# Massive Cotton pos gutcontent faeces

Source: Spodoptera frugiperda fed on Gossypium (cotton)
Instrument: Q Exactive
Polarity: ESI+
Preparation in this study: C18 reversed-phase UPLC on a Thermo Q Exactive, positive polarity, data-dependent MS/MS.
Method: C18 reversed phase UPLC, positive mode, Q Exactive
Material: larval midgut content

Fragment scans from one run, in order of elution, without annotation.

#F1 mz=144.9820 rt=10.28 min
Peak: 62.930 / 16
Peak: 75.027 / 4
Peak: 76.912 / 2
Peak: 97.008 / 4
Peak: 100.033 / 3
Peak: 101.903 / 3
Peak: 103.956 / 15
Peak: 104.009 / 7
Peak: 121.966 / 90
Peak: 122.020 / 100
Peak: 131.962 / 4
Peak: 144.982 / 11

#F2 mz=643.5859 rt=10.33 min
Peak: 58.940 / 4
Peak: 63.925 / 4
Peak: 121.014 / 6
Peak: 137.008 / 19
Peak: 153.004 / 36
Peak: 155.019 / 16
Peak: 171.014 / 100
Peak: 177.784 / 4
Peak: 178.787 / 3
Peak: 194.030 / 5
Peak: 220.878 / 5
Peak: 328.772 / 4
Peak: 389.291 / 5
Peak: 391.305 / 30
Peak: 461.002 / 3
Peak: 553.641 / 4
Peak: 625.576 / 6
Peak: 643.588 / 30

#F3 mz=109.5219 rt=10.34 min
Peak: 65.993 / 1
Peak: 68.994 / 2
Peak: 72.938 / 2
Peak: 77.002 / 2
Peak: 77.999 / 100
Peak: 86.007 / 2
Peak: 87.005 / 77
Peak: 90.948 / 1

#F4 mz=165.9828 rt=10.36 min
Peak: 83.930 / 4
Peak: 84.012 / 5
Peak: 85.946 / 2
Peak: 101.941 / 2
Peak: 102.022 / 12
Peak: 115.964 / 2
Peak: 120.033 / 2
Peak: 121.987 / 1
Peak: 124.087 / 1
Peak: 124.956 / 5
Peak: 124.978 / 1
Peak: 125.038 / 2
Peak: 138.957 / 1
Peak: 142.967 / 100
Peak: 165.983 / 13

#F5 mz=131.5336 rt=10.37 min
Peak: 69.994 / 4
Peak: 79.000 / 44
Peak: 83.062 / 2
Peak: 88.005 / 100
Peak: 91.009 / 3
Peak: 97.010 / 9
Peak: 100.015 / 4
Peak: 111.021 / 5
Peak: 115.964 / 20
Peak: 116.972 / 5

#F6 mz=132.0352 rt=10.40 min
Peak: 79.000 / 16
Peak: 79.018 / 2
Peak: 79.997 / 11
Peak: 88.005 / 100
Peak: 89.003 / 70
Peak: 97.010 / 13
Peak: 98.008 / 11
Peak: 100.015 / 4
Peak: 105.090 / 1
Peak: 111.021 / 7
Peak: 112.018 / 3
Peak: 115.964 / 17
Peak: 116.972 / 3
Peak: 117.126 / 2
Peak: 117.960 / 5
Peak: 122.019 / 3

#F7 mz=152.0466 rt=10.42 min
Peak: 69.994 / 4
Peak: 79.000 / 25
Peak: 79.018 / 6
Peak: 88.005 / 100
Peak: 91.009 / 3
Peak: 97.010 / 13
Peak: 100.011 / 1
Peak: 100.014 / 8
Peak: 111.021 / 41
Peak: 115.964 / 13
Peak: 116.972 / 2
Peak: 128.019 / 1
Peak: 129.020 / 2
Peak: 133.975 / 9
Peak: 138.980 / 9

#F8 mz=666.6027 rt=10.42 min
Peak: 109.898 / 1
Peak: 121.014 / 5
Peak: 137.009 / 23
Peak: 138.988 / 1
Peak: 139.025 / 1
Peak: 153.004 / 41
Peak: 155.019 / 22
Peak: 162.040 / 2
Peak: 171.014 / 100
Peak: 178.035 / 3
Peak: 194.030 / 5
Peak: 389.291 / 5
Peak: 391.306 / 34
Peak: 407.300 / 3
Peak: 414.320 / 2
Peak: 597.374 / 1
Peak: 625.580 / 2
Peak: 643.588 / 25

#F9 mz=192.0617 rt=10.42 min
Peak: 68.983 / 3
Peak: 82.014 / 5
Peak: 86.993 / 4
Peak: 96.996 / 8
Peak: 100.025 / 9
Peak: 110.009 / 31
Peak: 113.964 / 4
Peak: 118.984 / 2
Peak: 119.049 / 3
Peak: 123.965 / 6
Peak: 128.020 / 100
Peak: 146.030 / 11
Peak: 146.980 / 2
Peak: 150.022 / 2
Peak: 151.024 / 2
Peak: 151.035 / 14
Peak: 169.035 / 8
Peak: 169.052 / 2

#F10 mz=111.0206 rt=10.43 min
Peak: 56.966 / 2
Peak: 61.068 / 2
Peak: 68.963 / 2
Peak: 78.000 / 4
Peak: 79.000 / 39
Peak: 87.005 / 3
Peak: 88.005 / 100
Peak: 97.010 / 9

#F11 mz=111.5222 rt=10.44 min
Peak: 56.966 / 1
Peak: 59.016 / 1
Peak: 79.000 / 26
Peak: 79.997 / 17
Peak: 84.946 / 1
Peak: 87.950 / 1
Peak: 88.005 / 100
Peak: 89.003 / 63
Peak: 91.006 / 2
Peak: 97.010 / 9
Peak: 98.008 / 5
Peak: 100.015 / 1

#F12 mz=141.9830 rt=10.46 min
Peak: 59.931 / 10
Peak: 100.957 / 12
Peak: 113.964 / 4
Peak: 118.968 / 100
Peak: 141.983 / 17

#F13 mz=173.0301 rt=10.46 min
Peak: 89.940 / 5
Peak: 99.004 / 5
Peak: 104.009 / 7
Peak: 107.951 / 3
Peak: 122.020 / 40
Peak: 128.951 / 10
Peak: 130.967 / 9
Peak: 131.086 / 3
Peak: 131.930 / 6
Peak: 131.967 / 4
Peak: 132.004 / 38
Peak: 145.035 / 3
Peak: 146.961 / 4
Peak: 148.977 / 11
Peak: 149.940 / 7
Peak: 149.978 / 8
Peak: 150.014 / 100
Peak: 173.030 / 12

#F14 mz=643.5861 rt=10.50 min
Peak: 97.898 / 3
Peak: 121.014 / 6
Peak: 137.009 / 21
Peak: 153.003 / 46
Peak: 155.019 / 26
Peak: 171.014 / 100
Peak: 194.030 / 9
Peak: 299.775 / 3
Peak: 389.290 / 5
Peak: 391.306 / 35
Peak: 551.964 / 3
Peak: 643.588 / 38

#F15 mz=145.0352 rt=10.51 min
Peak: 58.967 / 2
Peak: 62.930 / 14
Peak: 103.956 / 14
Peak: 104.009 / 6
Peak: 108.111 / 2
Peak: 121.966 / 100
Peak: 122.020 / 66
Peak: 127.079 / 3
Peak: 145.035 / 5

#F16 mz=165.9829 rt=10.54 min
Peak: 83.930 / 4
Peak: 84.012 / 4
Peak: 85.946 / 2
Peak: 101.941 / 2
Peak: 102.022 / 13
Peak: 115.964 / 2
Peak: 119.951 / 1
Peak: 120.033 / 3
Peak: 121.987 / 2
Peak: 124.087 / 1
Peak: 124.956 / 5
Peak: 125.038 / 2
Peak: 142.967 / 100
Peak: 156.946 / 1
Peak: 165.983 / 15

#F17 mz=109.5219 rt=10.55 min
Peak: 65.993 / 1
Peak: 68.994 / 3
Peak: 71.941 / 1
Peak: 72.938 / 2
Peak: 74.998 / 1
Peak: 77.002 / 2
Peak: 77.999 / 100
Peak: 86.007 / 4
Peak: 87.005 / 81
Peak: 89.009 / 2

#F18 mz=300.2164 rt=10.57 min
Peak: 103.028 / 5
Peak: 141.145 / 5
Peak: 143.089 / 6
Peak: 189.865 / 14
Peak: 197.891 / 13
Peak: 207.876 / 75
Peak: 213.269 / 5
Peak: 225.886 / 39
Peak: 230.891 / 11
Peak: 235.871 / 100
Peak: 235.895 / 28
Peak: 248.903 / 6
Peak: 253.880 / 27
Peak: 258.832 / 5
Peak: 258.886 / 28
Peak: 267.010 / 5
Peak: 276.896 / 9
Peak: 283.264 / 7

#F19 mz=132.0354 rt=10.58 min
Peak: 66.896 / 2
Peak: 79.000 / 18
Peak: 79.997 / 11
Peak: 88.005 / 100
Peak: 89.003 / 77
Peak: 91.009 / 2
Peak: 93.873 / 2
Peak: 97.010 / 11
Peak: 98.008 / 8
Peak: 100.014 / 7
Peak: 103.079 / 2
Peak: 111.021 / 7
Peak: 112.018 / 8
Peak: 115.964 / 15
Peak: 116.973 / 2
Peak: 117.960 / 6
Peak: 122.020 / 2

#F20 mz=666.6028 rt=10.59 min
Peak: 121.014 / 4
Peak: 137.009 / 20
Peak: 153.004 / 41
Peak: 155.019 / 21
Peak: 156.999 / 1
Peak: 162.040 / 1
Peak: 171.014 / 100
Peak: 178.035 / 3
Peak: 194.030 / 5
Peak: 222.039 / 1
Peak: 389.291 / 3
Peak: 391.306 / 30
Peak: 407.300 / 2
Peak: 414.323 / 3
Peak: 625.577 / 2
Peak: 643.588 / 26

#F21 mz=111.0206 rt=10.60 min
Peak: 75.060 / 2
Peak: 78.000 / 2
Peak: 79.000 / 37
Peak: 83.997 / 2
Peak: 88.005 / 100
Peak: 97.010 / 8

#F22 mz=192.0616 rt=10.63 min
Peak: 68.983 / 4
Peak: 72.045 / 4
Peak: 82.014 / 7
Peak: 86.993 / 4
Peak: 96.996 / 7
Peak: 100.025 / 6
Peak: 105.004 / 3
Peak: 110.009 / 34
Peak: 113.964 / 4
Peak: 123.965 / 9
Peak: 128.020 / 100
Peak: 141.959 / 3
Peak: 146.030 / 14
Peak: 146.980 / 3
Peak: 150.022 / 3
Peak: 151.024 / 4
Peak: 151.035 / 16
Peak: 169.035 / 8

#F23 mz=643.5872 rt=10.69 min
Peak: 98.967 / 2
Peak: 121.014 / 4
Peak: 137.009 / 19
Peak: 150.160 / 2
Peak: 153.004 / 40
Peak: 155.019 / 24
Peak: 162.041 / 2
Peak: 171.014 / 100
Peak: 194.030 / 3
Peak: 219.156 / 3
Peak: 307.723 / 2
Peak: 389.290 / 4
Peak: 391.306 / 25
Peak: 407.301 / 2
Peak: 414.323 / 2
Peak: 432.506 / 2
Peak: 625.581 / 3
Peak: 643.590 / 23

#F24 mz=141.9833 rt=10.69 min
Peak: 59.931 / 12
Peak: 66.095 / 2
Peak: 100.957 / 11
Peak: 113.964 / 3
Peak: 118.968 / 100
Peak: 141.983 / 10

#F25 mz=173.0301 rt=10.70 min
Peak: 80.993 / 3
Peak: 89.941 / 7
Peak: 90.904 / 5
Peak: 90.941 / 3
Peak: 99.004 / 6
Peak: 104.009 / 7
Peak: 122.020 / 40
Peak: 128.951 / 14
Peak: 130.967 / 11
Peak: 131.930 / 9
Peak: 131.967 / 6
Peak: 132.004 / 40
Peak: 145.035 / 3
Peak: 148.977 / 12
Peak: 149.941 / 11
Peak: 149.979 / 8
Peak: 150.014 / 100
Peak: 173.030 / 13

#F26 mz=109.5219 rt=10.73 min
Peak: 68.994 / 3
Peak: 72.938 / 3
Peak: 74.998 / 1
Peak: 77.002 / 2
Peak: 77.999 / 100
Peak: 86.007 / 3
Peak: 87.005 / 74
Peak: 90.948 / 1
Peak: 96.010 / 2

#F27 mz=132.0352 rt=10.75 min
Peak: 79.000 / 15
Peak: 79.997 / 11
Peak: 88.005 / 100
Peak: 89.003 / 60
Peak: 91.009 / 2
Peak: 97.010 / 13
Peak: 98.008 / 8
Peak: 99.104 / 1
Peak: 100.015 / 8
Peak: 111.021 / 5
Peak: 112.018 / 4
Peak: 115.964 / 13
Peak: 116.972 / 3
Peak: 117.960 / 9
Peak: 118.968 / 2
Peak: 122.019 / 2

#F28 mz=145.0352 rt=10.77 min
Peak: 56.062 / 2
Peak: 62.930 / 13
Peak: 75.027 / 2
Peak: 103.956 / 14
Peak: 121.966 / 100
Peak: 122.020 / 50
Peak: 131.962 / 3
Peak: 145.035 / 4

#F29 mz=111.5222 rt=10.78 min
Peak: 54.069 / 1
Peak: 57.936 / 2
Peak: 68.031 / 1
Peak: 79.000 / 29
Peak: 79.997 / 17
Peak: 86.984 / 1
Peak: 88.005 / 100
Peak: 89.003 / 61
Peak: 97.010 / 9
Peak: 98.008 / 8
Peak: 98.962 / 2
Peak: 100.077 / 1

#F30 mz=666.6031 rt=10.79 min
Peak: 121.014 / 4
Peak: 137.009 / 19
Peak: 139.024 / 1
Peak: 153.004 / 40
Peak: 155.019 / 21
Peak: 156.998 / 2
Peak: 171.014 / 100
Peak: 178.035 / 2
Peak: 194.030 / 4
Peak: 389.290 / 4
Peak: 391.306 / 28
Peak: 407.302 / 2
Peak: 414.322 / 2
Peak: 625.579 / 2
Peak: 643.588 / 23

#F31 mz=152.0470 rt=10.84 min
Peak: 69.994 / 4
Peak: 79.000 / 24
Peak: 79.018 / 5
Peak: 88.005 / 100
Peak: 91.009 / 3
Peak: 97.010 / 13
Peak: 100.011 / 1
Peak: 100.014 / 8
Peak: 111.021 / 44
Peak: 115.964 / 14
Peak: 116.972 / 2
Peak: 129.020 / 2
Peak: 133.975 / 8
Peak: 138.980 / 8

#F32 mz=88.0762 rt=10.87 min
Peak: 60.045 / 100
Peak: 70.066 / 13
Peak: 71.013 / 3
Peak: 71.050 / 1
Peak: 88.076 / 18

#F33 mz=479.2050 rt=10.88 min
Peak: 156.991 / 4
Peak: 159.007 / 4
Peak: 169.016 / 4
Peak: 177.017 / 4
Peak: 183.031 / 5
Peak: 184.027 / 4
Peak: 188.022 / 4
Peak: 191.036 / 3
Peak: 213.054 / 3
Peak: 223.063 / 5
Peak: 237.078 / 4
Peak: 254.056 / 4
Peak: 255.064 / 4
Peak: 269.080 / 3
Peak: 333.136 / 4
Peak: 417.205 / 12
Peak: 435.215 / 100
Peak: 479.206 / 12

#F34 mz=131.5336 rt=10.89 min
Peak: 61.958 / 2
Peak: 79.000 / 24
Peak: 88.005 / 100
Peak: 91.009 / 3
Peak: 97.010 / 9
Peak: 111.021 / 6
Peak: 115.964 / 15
Peak: 116.972 / 4

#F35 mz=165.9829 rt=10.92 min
Peak: 83.930 / 4
Peak: 84.012 / 4
Peak: 85.946 / 2
Peak: 101.941 / 1
Peak: 102.022 / 10
Peak: 115.964 / 2
Peak: 120.033 / 2
Peak: 124.957 / 6
Peak: 124.978 / 1
Peak: 125.038 / 2
Peak: 142.967 / 100
Peak: 165.983 / 14

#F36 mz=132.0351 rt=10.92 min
Peak: 69.995 / 2
Peak: 79.000 / 19
Peak: 79.997 / 14
Peak: 88.005 / 100
Peak: 89.003 / 69
Peak: 91.009 / 2
Peak: 96.860 / 1
Peak: 97.010 / 10
Peak: 98.008 / 8
Peak: 98.901 / 1
Peak: 100.014 / 6
Peak: 111.021 / 6
Peak: 112.019 / 5
Peak: 115.964 / 15
Peak: 116.972 / 2
Peak: 117.960 / 7
Peak: 118.968 / 2
Peak: 122.131 / 2

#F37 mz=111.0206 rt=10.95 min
Peak: 77.999 / 5
Peak: 79.000 / 37
Peak: 84.946 / 2
Peak: 87.005 / 2
Peak: 88.005 / 100
Peak: 89.007 / 2
Peak: 90.125 / 2
Peak: 97.010 / 4

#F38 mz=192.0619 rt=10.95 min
Peak: 68.983 / 4
Peak: 72.045 / 4
Peak: 82.014 / 6
Peak: 86.993 / 3
Peak: 96.996 / 6
Peak: 100.025 / 7
Peak: 109.979 / 3
Peak: 110.009 / 34
Peak: 113.964 / 3
Peak: 123.965 / 8
Peak: 128.020 / 100
Peak: 141.959 / 4
Peak: 146.030 / 13
Peak: 146.981 / 3
Peak: 150.022 / 4
Peak: 151.024 / 3
Peak: 151.035 / 16
Peak: 169.035 / 8

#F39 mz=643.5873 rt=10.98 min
Peak: 121.014 / 5
Peak: 137.009 / 19
Peak: 153.003 / 37
Peak: 153.914 / 2
Peak: 155.019 / 24
Peak: 162.041 / 2
Peak: 165.957 / 2
Peak: 171.014 / 100
Peak: 171.807 / 2
Peak: 178.036 / 2
Peak: 194.030 / 6
Peak: 389.289 / 3
Peak: 390.978 / 2
Peak: 391.306 / 32
Peak: 407.300 / 2
Peak: 456.812 / 2
Peak: 643.587 / 33

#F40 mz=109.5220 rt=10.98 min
Peak: 65.993 / 1
Peak: 68.994 / 2
Peak: 71.941 / 1
Peak: 72.938 / 2
Peak: 74.998 / 2
Peak: 77.002 / 2
Peak: 77.999 / 100
Peak: 86.007 / 2
Peak: 87.005 / 72
Peak: 96.010 / 1

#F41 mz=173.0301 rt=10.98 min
Peak: 89.940 / 9
Peak: 104.009 / 7
Peak: 105.935 / 6
Peak: 107.951 / 6
Peak: 109.102 / 4
Peak: 113.964 / 4
Peak: 122.019 / 35
Peak: 128.951 / 14
Peak: 130.966 / 11
Peak: 131.930 / 19
Peak: 131.970 / 5
Peak: 132.004 / 38
Peak: 146.961 / 5
Peak: 148.977 / 17
Peak: 149.941 / 12
Peak: 149.979 / 8
Peak: 150.014 / 100
Peak: 173.030 / 11

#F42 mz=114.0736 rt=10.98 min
Peak: 62.025 / 40
Peak: 69.071 / 4
Peak: 71.030 / 100
Peak: 72.082 / 4
Peak: 72.938 / 27
Peak: 73.047 / 42
Peak: 79.055 / 4
Peak: 80.035 / 3
Peak: 81.996 / 28
Peak: 83.086 / 3
Peak: 85.013 / 3
Peak: 90.948 / 8
Peak: 91.001 / 53
Peak: 91.058 / 35
Peak: 94.006 / 3
Peak: 94.046 / 5
Peak: 96.081 / 3
Peak: 100.006 / 7

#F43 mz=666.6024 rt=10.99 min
Peak: 121.014 / 5
Peak: 137.009 / 21
Peak: 138.988 / 1
Peak: 153.004 / 43
Peak: 155.019 / 25
Peak: 162.041 / 1
Peak: 171.014 / 100
Peak: 178.035 / 2
Peak: 194.030 / 5
Peak: 373.295 / 1
Peak: 389.291 / 3
Peak: 391.306 / 34
Peak: 407.301 / 2
Peak: 414.322 / 4
Peak: 625.579 / 3
Peak: 643.588 / 27

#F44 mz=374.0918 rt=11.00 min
Peak: 222.034 / 4
Peak: 250.028 / 4
Peak: 251.036 / 4
Peak: 253.987 / 2
Peak: 264.044 / 3
Peak: 268.039 / 34
Peak: 274.052 / 19
Peak: 277.016 / 4
Peak: 291.055 / 3
Peak: 295.026 / 7
Peak: 300.031 / 5
Peak: 310.049 / 4
Peak: 318.042 / 5
Peak: 328.060 / 5
Peak: 333.066 / 100
Peak: 351.076 / 34
Peak: 351.147 / 3
Peak: 374.088 / 12

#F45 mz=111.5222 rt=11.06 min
Peak: 64.047 / 1
Peak: 79.000 / 29
Peak: 79.997 / 14
Peak: 83.098 / 1
Peak: 88.005 / 100
Peak: 89.003 / 52
Peak: 97.010 / 8
Peak: 98.008 / 7

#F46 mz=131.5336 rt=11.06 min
Peak: 73.875 / 2
Peak: 79.000 / 27
Peak: 79.076 / 2
Peak: 85.901 / 2
Peak: 88.005 / 100
Peak: 91.009 / 4
Peak: 97.010 / 7
Peak: 111.021 / 5
Peak: 115.964 / 16
Peak: 116.972 / 4

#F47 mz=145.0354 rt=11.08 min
Peak: 62.930 / 9
Peak: 75.027 / 3
Peak: 93.037 / 4
Peak: 103.956 / 15
Peak: 121.966 / 100
Peak: 122.019 / 31
Peak: 131.962 / 4

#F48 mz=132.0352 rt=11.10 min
Peak: 69.994 / 2
Peak: 79.000 / 26
Peak: 79.997 / 14
Peak: 88.005 / 100
Peak: 89.003 / 80
Peak: 91.009 / 3
Peak: 97.010 / 14
Peak: 98.008 / 7
Peak: 100.011 / 2
Peak: 100.014 / 7
Peak: 111.021 / 6
Peak: 112.012 / 2
Peak: 112.018 / 2
Peak: 115.965 / 16
Peak: 116.972 / 7
Peak: 117.960 / 10
Peak: 118.967 / 2

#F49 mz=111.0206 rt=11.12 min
Peak: 50.027 / 2
Peak: 61.944 / 2
Peak: 64.963 / 2
Peak: 77.999 / 4
Peak: 79.000 / 39
Peak: 79.911 / 2
Peak: 80.015 / 2
Peak: 87.005 / 3
Peak: 88.005 / 100
Peak: 97.010 / 8

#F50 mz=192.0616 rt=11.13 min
Peak: 68.983 / 3
Peak: 72.045 / 4
Peak: 78.985 / 3
Peak: 82.014 / 7
Peak: 86.993 / 4
Peak: 96.996 / 8
Peak: 100.025 / 8
Peak: 110.009 / 29
Peak: 113.964 / 3
Peak: 118.984 / 3
Peak: 123.965 / 9
Peak: 128.020 / 100
Peak: 141.959 / 4
Peak: 146.030 / 10
Peak: 150.022 / 2
Peak: 151.024 / 3
Peak: 151.035 / 15
Peak: 169.035 / 7

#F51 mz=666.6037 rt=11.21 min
Peak: 121.014 / 5
Peak: 137.009 / 18
Peak: 138.988 / 1
Peak: 153.004 / 42
Peak: 155.019 / 22
Peak: 171.014 / 100
Peak: 172.993 / 1
Peak: 178.035 / 3
Peak: 194.030 / 6
Peak: 217.087 / 1
Peak: 373.296 / 1
Peak: 389.290 / 5
Peak: 391.306 / 32
Peak: 407.300 / 3
Peak: 414.322 / 4
Peak: 625.581 / 2
Peak: 643.588 / 31

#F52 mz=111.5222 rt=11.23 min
Peak: 51.977 / 2
Peak: 52.913 / 1
Peak: 68.933 / 2
Peak: 79.000 / 35
Peak: 79.997 / 16
Peak: 88.005 / 100
Peak: 89.003 / 67
Peak: 91.006 / 3
Peak: 97.010 / 10
Peak: 98.008 / 7

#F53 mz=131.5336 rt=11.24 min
Peak: 79.000 / 34
Peak: 88.005 / 100
Peak: 97.010 / 11
Peak: 97.051 / 2
Peak: 111.020 / 6
Peak: 113.904 / 2
Peak: 115.964 / 18
Peak: 116.972 / 4

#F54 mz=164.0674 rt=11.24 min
Peak: 82.014 / 53
Peak: 100.025 / 100
Peak: 113.964 / 2
Peak: 118.035 / 25
Peak: 123.041 / 19
Peak: 140.973 / 9
Peak: 141.051 / 6
Peak: 146.063 / 4

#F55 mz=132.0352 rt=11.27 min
Peak: 77.875 / 2
Peak: 79.000 / 19
Peak: 79.997 / 11
Peak: 88.005 / 100
Peak: 89.003 / 69
Peak: 91.009 / 4
Peak: 97.010 / 11
Peak: 98.008 / 8
Peak: 100.014 / 5
Peak: 111.021 / 7
Peak: 112.018 / 5
Peak: 115.964 / 15
Peak: 116.022 / 1
Peak: 116.972 / 4
Peak: 117.960 / 7
Peak: 118.968 / 3
Peak: 124.008 / 1

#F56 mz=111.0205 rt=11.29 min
Peak: 53.905 / 2
Peak: 64.002 / 2
Peak: 77.999 / 8
Peak: 79.000 / 53
Peak: 87.004 / 3
Peak: 88.005 / 100
Peak: 97.010 / 5

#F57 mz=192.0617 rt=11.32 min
Peak: 68.983 / 4
Peak: 72.045 / 5
Peak: 78.985 / 2
Peak: 82.014 / 9
Peak: 86.994 / 4
Peak: 96.996 / 7
Peak: 100.025 / 5
Peak: 105.004 / 3
Peak: 110.009 / 31
Peak: 118.984 / 3
Peak: 123.965 / 8
Peak: 128.019 / 100
Peak: 141.960 / 4
Peak: 146.030 / 9
Peak: 150.022 / 3
Peak: 151.025 / 5
Peak: 151.035 / 16
Peak: 169.035 / 6

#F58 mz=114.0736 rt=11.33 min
Peak: 56.956 / 3
Peak: 62.025 / 49
Peak: 71.030 / 100
Peak: 72.082 / 4
Peak: 72.938 / 28
Peak: 73.047 / 33
Peak: 79.055 / 4
Peak: 81.996 / 31
Peak: 90.001 / 7
Peak: 90.948 / 11
Peak: 91.001 / 53
Peak: 91.058 / 36
Peak: 94.046 / 7
Peak: 100.006 / 8

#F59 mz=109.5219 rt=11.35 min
Peak: 65.993 / 1
Peak: 68.994 / 2
Peak: 72.938 / 3
Peak: 74.998 / 2
Peak: 77.002 / 2
Peak: 77.999 / 100
Peak: 86.007 / 2
Peak: 87.005 / 68
Peak: 89.009 / 1
Peak: 96.010 / 1

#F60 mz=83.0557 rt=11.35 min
Peak: 54.154 / 5
Peak: 56.050 / 100
